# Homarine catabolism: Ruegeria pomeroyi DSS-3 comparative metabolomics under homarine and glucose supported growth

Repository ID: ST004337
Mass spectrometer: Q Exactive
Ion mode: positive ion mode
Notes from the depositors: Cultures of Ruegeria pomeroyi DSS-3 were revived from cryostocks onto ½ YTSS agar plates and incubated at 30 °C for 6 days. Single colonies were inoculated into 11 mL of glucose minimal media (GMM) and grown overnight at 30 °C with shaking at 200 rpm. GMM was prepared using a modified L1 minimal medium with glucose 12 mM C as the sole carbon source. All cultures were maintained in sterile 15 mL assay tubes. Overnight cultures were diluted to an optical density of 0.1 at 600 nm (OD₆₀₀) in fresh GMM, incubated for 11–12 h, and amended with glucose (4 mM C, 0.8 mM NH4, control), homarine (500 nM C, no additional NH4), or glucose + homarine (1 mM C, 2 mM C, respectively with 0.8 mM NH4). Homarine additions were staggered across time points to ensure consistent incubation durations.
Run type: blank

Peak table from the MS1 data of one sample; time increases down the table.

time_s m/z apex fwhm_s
226 115.087 8.5e4 4
226 209.103 8.0e4 4
226 192.124 7.9e4 6
226 139.087 7.4e4 4
226 232.119 7.1e4 4
226 96.056 6.7e4 7
226 252.109 6.7e4 31
226 100.051 6.7e4 4
226 195.088 6.6e4 4
226 107.061 6.2e4 4
226 131.082 5.7e4 6
226 204.124 5.6e4 5
226 168.077 4.8e4 4
226 111.067 4.5e4 6
226 85.040 4.3e4 4
226 154.060 4.0e4 5
226 120.056 3.9e4 6
226 143.081 3.9e4 5
226 129.102 3.5e4 8
226 144.077 3.4e4 5
226 226.129 3.4e4 12
226 100.087 3.0e4 7
226 262.143 3.0e4 8
226 153.102 3.0e4 5
226 164.101 2.3e4 9
226 162.076 2.2e4 17
226 244.118 2.0e4 23
226 170.129 1.8e4 12
226 114.055 1.8e4 11
227 116.071 7.2e4 30
227 203.089 1.9e4 18
230 75.056 1.7e5 19
231 145.072 6.0e4 7
231 68.050 1.7e4 9
233 276.108 3.2e4 29
236 283.076 5.1e4 14
236 261.094 2.3e4 12
237 271.113 2.3e4 21
237 188.032 1.8e4 70
240 355.108 1.6e4 32
241 334.310 2.2e4 194
241 133.063 2.0e4 4
241 120.081 1.7e4 84
241 340.348 1.6e4 53
242 218.073 2.1e4 50
243 140.082 1.8e5 4
243 122.071 1.1e5 4
243 137.082 8.3e4 6
243 84.056 7.5e4 4
243 136.087 6.7e4 4
243 89.071 6.0e4 4
243 128.082 5.8e4 4
243 154.098 5.3e4 6
243 152.082 5.1e4 8
243 116.082 4.8e4 4
243 115.087 4.3e4 6
243 149.082 4.0e4 10
243 108.056 3.5e4 6
243 170.092 3.5e4 6
243 156.077 3.2e4 10
243 142.098 3.1e4 5
243 99.067 2.5e4 10
243 153.077 2.4e4 20
243 135.067 2.2e4 12
243 94.046 2.1e4 33
243 204.123 1.8e4 36
244 127.073 5.3e4 6
244 199.169 2.2e4 163
244 247.165 1.8e4 133
244 184.133 1.8e4 22
246 194.067 3.1e4 19
246 112.112 2.1e4 41
246 229.191 1.7e4 35
247 230.248 8.9e4 60
247 244.202 5.6e4 13
247 116.046 3.8e4 22
247 200.165 3.0e4 15
247 186.149 1.7e4 11
248 161.128 9.5e4 7
248 180.121 6.3e4 9
248 186.185 6.3e4 16
248 156.138 5.4e4 10
248 69.045 2.5e4 22
248 150.088 1.7e4 6
249 304.285 1.7e4 87
249 177.098 4.9e4 23
249 132.077 4.4e4 28
249 163.094 2.4e4 7
250 215.054 4.2e4 21
250 317.132 2.1e4 29
250 154.159 1.8e4 31
251 133.063 2.1e4 8
251 188.165 2.0e4 13
251 237.196 1.8e4 92
252 95.024 1.5e5 21
252 202.144 1.7e4 24
253 315.301 4.8e4 45
253 202.094 1.6e4 8
254 319.054 1.7e4 15
255 224.075 4.2e4 24
255 162.128 2.1e4 58
255 469.938 1.7e4 57
255 153.063 1.7e4 15
256 95.025 1.5e5 5
256 113.071 1.0e5 26
256 160.133 2.9e4 21
256 181.170 1.8e4 48
257 150.027 2.5e4 108
258 121.043 2.8e4 18
258 445.201 2.5e4 31
260 278.903 2.8e4 43
260 262.124 2.2e4 66
261 193.127 2.2e4 17
261 144.102 1.6e4 81
262 240.070 2.9e4 22
263 133.064 3.1e4 13
264 182.190 2.8e4 8
264 478.865 1.7e4 7
268 405.135 6.6e4 45
268 229.091 3.6e4 20
268 94.046 1.9e4 12
269 226.054 1.8e4 41
270 85.040 4.0e4 29
271 227.201 1.6e4 10
272 103.051 5.9e4 23
272 69.045 2.9e4 20
273 367.332 1.9e4 85
274 115.051 4.5e4 34
274 172.206 3.6e4 40
274 213.038 2.2e4 18
274 382.150 1.9e4 24
275 115.087 4.4e4 16
275 129.102 2.7e4 17
275 137.082 2.1e4 12
276 198.068 2.0e4 20
276 211.108 1.9e4 32
277 222.149 1.7e4 155
278 371.327 1.8e4 171
278 166.050 1.8e4 90
279 275.175 2.4e4 21
280 404.032 2.2e4 21
281 117.103 2.2e4 24
281 151.123 1.7e4 97
282 107.967 1.1e5 25
282 120.056 2.5e4 12
283 277.922 1.8e4 12
284 112.062 9.5e4 16
284 96.045 3.7e4 51
284 148.993 3.4e4 24
284 192.945 3.1e4 21
284 94.046 2.2e4 17
284 200.237 1.6e4 25
285 123.941 2.8e4 24
285 330.264 1.8e4 43
285 181.170 1.6e4 47
286 350.326 2.0e4 27
286 144.081 1.8e4 17
286 154.044 1.8e4 39
287 112.051 4.9e4 30
287 133.064 3.1e4 29
287 280.165 1.8e4 26
288 167.084 7.7e4 44
288 86.097 3.3e4 34
288 67.030 1.7e4 108
288 210.058 1.7e4 25
289 319.055 5.9e4 24
289 408.368 1.9e4 44
289 385.158 1.8e4 19
290 206.125 5.2e4 19
290 66.035 3.5e4 235
290 170.060 3.5e4 17
290 184.046 2.5e4 21
290 264.130 2.4e4 16
290 148.095 1.9e4 7
290 452.394 1.7e4 16
290 424.363 1.7e4 10
291 269.101 7.3e4 29
291 140.011 2.2e4 42
292 95.024 1.5e5 36
292 89.035 3.9e4 33
292 134.090 3.3e4 26
292 82.049 1.7e4 16
292 640.317 1.7e4 15
293 181.102 1.4e5 37
293 273.089 1.2e5 28
293 165.074 4.2e4 33
293 438.379 2.4e4 32
293 423.183 1.7e4 32
294 199.023 9.9e4 22
294 135.097 6.5e4 39
294 343.109 3.9e4 16
294 133.084 2.2e4 22
294 180.096 2.2e4 38
294 610.184 1.8e4 78
294 355.368 1.8e4 45
294 187.144 1.8e4 96
294 182.048 1.7e4 8
294 240.171 1.7e4 18
294 337.329 1.7e4 16
294 226.801 1.6e4 36
